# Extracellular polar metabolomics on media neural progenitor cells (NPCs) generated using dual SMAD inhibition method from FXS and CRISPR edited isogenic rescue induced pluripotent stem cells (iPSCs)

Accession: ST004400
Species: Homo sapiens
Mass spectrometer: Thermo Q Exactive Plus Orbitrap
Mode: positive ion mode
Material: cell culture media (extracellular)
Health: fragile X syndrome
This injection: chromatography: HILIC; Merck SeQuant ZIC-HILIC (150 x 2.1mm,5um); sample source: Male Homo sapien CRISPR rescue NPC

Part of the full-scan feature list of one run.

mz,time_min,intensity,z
125.071,15.30,1.2e6,-
127.087,15.30,6.4e5,-
88.076,15.35,1.1e7,-
74.097,15.35,9.2e6,-
90.092,15.35,1.2e6,-
125.071,15.37,1.1e6,-
104.118,15.40,9.5e5,-
126.055,15.42,2.3e6,-
74.061,15.42,5.7e5,-
90.092,15.47,1.2e6,-
104.071,15.59,9.3e5,-
114.091,15.61,1.5e6,-
127.087,15.61,6.0e5,-
90.092,15.64,1.2e6,-
74.097,15.69,9.5e6,-
104.118,15.71,7.9e5,1
125.071,15.78,1.1e6,-
104.071,15.83,9.6e5,-
90.092,15.88,1.4e6,-
149.071,15.88,8.6e5,-
127.087,15.88,5.9e5,-
88.076,15.93,9.9e6,-
74.097,15.95,9.0e6,-
124.087,15.95,1.2e6,-
74.097,16.10,8.7e6,-
88.076,16.26,1.0e7,-
105.102,16.26,8.0e6,-
104.118,16.26,6.9e5,-
105.102,16.43,8.5e6,-
104.118,16.46,1.3e6,-
